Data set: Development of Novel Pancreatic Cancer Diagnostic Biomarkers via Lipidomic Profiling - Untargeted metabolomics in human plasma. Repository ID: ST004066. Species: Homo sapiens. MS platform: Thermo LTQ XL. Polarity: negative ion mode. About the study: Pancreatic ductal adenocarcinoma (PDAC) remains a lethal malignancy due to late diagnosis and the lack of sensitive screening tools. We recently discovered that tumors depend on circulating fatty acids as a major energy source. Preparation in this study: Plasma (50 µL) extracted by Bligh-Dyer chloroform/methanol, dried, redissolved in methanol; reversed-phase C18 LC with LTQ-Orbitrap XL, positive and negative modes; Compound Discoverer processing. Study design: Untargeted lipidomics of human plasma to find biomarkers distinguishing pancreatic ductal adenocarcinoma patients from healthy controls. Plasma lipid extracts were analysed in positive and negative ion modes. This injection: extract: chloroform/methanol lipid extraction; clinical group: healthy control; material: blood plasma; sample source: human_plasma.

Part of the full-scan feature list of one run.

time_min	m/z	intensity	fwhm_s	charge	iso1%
6.80	737.5	8.3e3	3	-	-
6.82	747.6	3.3e5	7	1	43
6.82	145.8	9.4e3	14	-	-
6.86	255.2	6.6e3	6	-	-
6.86	750.5	6.1e3	7	-	-
6.88	251.1	6.7e3	5	-	-
6.93	850.6	9.0e4	9	1	53
6.99	762.5	1.8e4	6	-	-
7.00	103.0	4.2e4	13	-	-
7.00	776.5	3.4e4	6	1	44
7.00	773.6	2.1e4	6	-	-
7.03	181.0	9.7e3	12	-	-
7.07	826.6	1.2e5	7	1	53
7.07	582.5	2.7e4	7	1	38
7.15	852.6	1.3e4	10	-	-
7.21	129.0	3.2e4	29	-	-
7.23	802.6	1.7e5	12	1	45
7.24	145.8	8.4e3	9	-	-
7.29	111.0	1.8e4	34	-	-
7.29	233.2	1.2e4	43	-	-
7.33	746.5	1.6e4	7	-	-
7.36	828.6	5.6e4	13	1	51
7.37	251.1	9.9e3	7	-	-
7.40	239.1	9.6e3	36	-	-
7.44	852.6	3.9e4	6	1	47
7.52	772.5	2.5e4	5	-	-
7.54	722.5	1.4e5	4	1	46
7.54	469.3	4.4e4	12	-	-
7.54	764.5	3.3e4	5	-	-
7.64	113.0	1.9e6	9	1	2
7.64	748.5	2.1e5	9	1	43
7.64	181.0	5.4e4	9	-	-
7.64	130.0	4.6e4	8	-	-
7.64	760.5	2.4e4	5	-	-
7.65	698.5	9.6e4	4	1	45
7.65	495.3	6.1e4	5	-	-
7.65	157.0	3.7e4	7	-	-
7.65	381.4	3.4e4	4	-	-
7.65	786.6	2.6e4	7	-	-
7.65	344.0	2.4e4	15	-	-
7.65	409.4	2.4e4	8	-	-
7.65	581.5	2.2e4	3	-	-
7.66	127.0	3.3e4	14	-	-
7.66	249.0	2.6e4	8	-	-
7.66	293.2	2.1e4	4	-	-
7.71	812.6	2.0e4	5	-	-
7.74	239.1	8.3e3	17	-	-
7.75	775.6	7.3e4	7	1	43
7.75	838.6	1.0e4	3	-	-
7.81	778.6	2.0e4	7	1	51
7.83	878.6	3.6e4	8	1	55
7.91	790.5	7.3e3	4	-	-
7.95	129.0	3.2e4	44	-	-
7.97	804.6	1.6e5	12	1	47
8.03	115.2	1.1e4	14	-	-
8.08	854.6	7.4e4	8	1	51
8.08	103.0	4.0e4	37	-	-
8.11	766.5	1.1e4	4	-	-
8.13	251.1	8.3e3	31	-	-
8.14	159.1	1.0e4	18	-	-
8.14	181.0	9.4e3	12	-	-
8.24	830.6	1.5e5	16	1	50
8.24	115.2	1.2e4	16	-	-
8.28	742.5	7.3e3	4	-	-
8.42	774.5	1.6e4	7	-	-
8.43	159.0	2.4e4	49	-	-
8.43	131.1	1.2e4	19	-	-
8.47	788.6	1.5e4	6	-	-
8.49	249.0	3.0e4	8	-	-
8.49	157.0	1.2e4	8	-	-
8.49	219.0	1.0e4	4	-	-
8.54	818.6	1.5e4	7	-	-
8.59	750.5	2.1e4	10	1	53
8.60	233.2	1.2e4	9	-	-
8.66	856.6	6.7e4	11	1	55
8.66	91.0	2.0e4	66	-	-
8.67	250.1	6.5e4	104	1	15
8.71	790.6	1.3e4	8	-	-
8.79	113.0	4.3e5	22	-	-
8.79	344.0	2.1e4	51	-	-
8.79	159.1	2.1e4	35	-	-
8.79	138.0	2.0e4	32	-	-
8.79	201.1	1.6e4	38	-	-
8.79	239.1	1.5e4	48	-	-
8.79	131.1	1.5e4	25	-	-
8.79	219.0	1.3e4	14	-	-
8.84	249.0	5.7e4	12	-	-
8.84	726.5	1.5e4	6	-	-
8.84	229.2	1.3e4	9	-	-
8.86	181.0	6.6e4	14	-	-
8.86	103.0	2.7e4	14	-	-
8.86	157.0	1.9e4	14	-	-
8.86	316.9	1.8e4	8	-	-
8.86	130.0	1.6e4	7	-	-
8.88	175.0	1.4e4	10	-	-
8.99	803.6	8.9e4	10	1	45
8.99	233.2	1.1e4	6	-	-
9.05	829.6	3.6e4	22	1	54
9.12	806.6	1.3e4	4	-	-
9.14	111.0	2.5e4	36	-	-
9.14	91.0	1.7e4	29	-	-
9.14	127.0	1.5e4	30	-	-
9.17	832.6	7.4e4	15	1	51
9.33	855.7	4.9e4	14	1	52
9.40	239.1	1.2e4	12	-	-
9.42	638.6	2.6e4	9	1	46
9.49	159.1	2.0e4	26	-	-
9.49	229.2	1.5e4	17	-	-
9.49	131.1	1.3e4	20	-	-
9.50	145.1	2.1e4	73	-	-
9.50	138.0	1.9e4	68	-	-
9.50	105.0	1.4e4	15	-	-
9.52	201.1	1.9e4	61	-	-
9.52	170.9	1.5e4	9	-	-
9.68	664.6	2.3e4	9	-	-
9.74	690.6	2.3e4	11	-	-
9.76	817.6	2.6e4	11	1	45
9.88	159.1	1.9e4	9	-	-
9.97	306.9	1.5e4	9	-	-
9.97	384.9	1.3e4	6	-	-
10.01	91.0	1.7e4	12	-	-
10.02	843.7	2.8e4	13	1	52
10.20	652.6	1.7e4	5	-	-
10.26	170.9	2.1e4	45	-	-
10.27	249.0	1.7e5	23	-	-
10.27	173.1	5.1e4	71	-	-
10.27	238.9	3.9e4	22	-	-
10.27	187.1	2.7e4	69	-	-
10.27	384.9	2.2e4	16	-	-
10.27	306.9	2.1e4	20	-	-
10.27	159.1	2.1e4	23	-	-
10.30	157.0	2.1e4	63	-	-
10.33	227.0	1.4e4	9	-	-
10.34	181.0	1.4e5	61	-	-
10.34	316.9	6.4e4	22	-	-
10.35	113.0	5.6e5	66	-	-
10.35	103.0	5.9e4	23	-	-
10.35	130.0	4.5e4	21	-	-
10.35	105.0	2.2e4	40	-	-
10.35	229.2	1.5e4	21	-	-
10.40	242.9	1.6e4	20	-	-
10.45	159.0	5.0e4	22	-	-
10.45	175.0	3.3e4	27	-	-
10.51	678.6	1.6e4	8	-	-
10.60	831.7	4.7e4	17	1	49
10.62	103.0	1.0e4	5	-	-
10.66	857.7	6.8e4	19	1	52
10.66	127.0	1.3e4	15	-	-
10.67	129.0	2.3e4	31	-	-
10.67	111.0	2.0e4	33	-	-
10.67	115.2	1.1e4	4	-	-
10.89	201.1	1.1e4	16	-	-
11.09	666.6	5.4e4	14	1	44
11.10	692.6	4.7e4	14	1	50
11.22	238.9	3.4e4	28	-	-
11.22	170.9	2.1e4	32	-	-
11.23	384.9	2.3e4	22	-	-
11.31	105.0	2.1e4	23	-	-
11.31	306.9	1.9e4	19	-	-
11.31	201.1	1.5e4	8	-	-
11.32	316.9	7.5e4	27	-	-
11.32	130.0	5.7e4	20	-	-
11.32	242.9	2.2e4	27	-	-
11.47	692.6	3.0e4	12	1	49
11.63	845.7	3.8e4	17	1	47
11.76	145.1	1.8e4	49	-	-
11.96	201.1	1.5e4	29	-	-
11.99	238.9	4.5e4	50	-	-
12.04	170.9	2.3e4	51	-	-
12.12	306.9	2.7e4	46	-	-
12.13	249.0	1.9e5	52	-	-
12.13	316.9	8.7e4	50	-	-
12.13	680.6	5.2e4	13	1	47
12.13	384.9	3.0e4	50	-	-
12.13	242.9	2.7e4	53	-	-
12.13	670.6	2.5e4	9	-	-
12.22	103.0	6.2e4	53	-	-
12.22	105.0	2.3e4	51	-	-
12.24	130.0	7.2e4	51	-	-
12.53	187.1	2.4e4	59	-	-
12.53	201.1	1.8e4	36	-	-
12.54	157.0	2.4e4	132	-	-
12.54	138.0	1.7e4	42	-	-
12.56	145.1	1.9e4	55	-	-
12.59	159.1	1.7e4	15	-	-
12.71	859.7	5.4e4	15	1	53
12.72	111.0	1.7e4	14	-	-
12.72	129.0	1.6e4	19	-	-
12.86	159.1	1.8e4	14	-	-
13.36	694.6	8.6e4	16	1	42
13.37	684.6	5.4e4	18	1	44
13.40	711.6	2.9e4	15	-	-
13.72	240.9	1.8e4	21	-	-
13.92	147.0	1.9e4	32	-	-
13.96	159.1	1.6e4	8	-	-
14.09	138.0	1.6e4	8	-	-
14.44	159.1	1.8e4	8	-	-
14.46	138.0	1.6e4	17	-	-
14.85	145.1	2.2e4	105	-	-
14.94	159.1	1.8e4	13	-	-
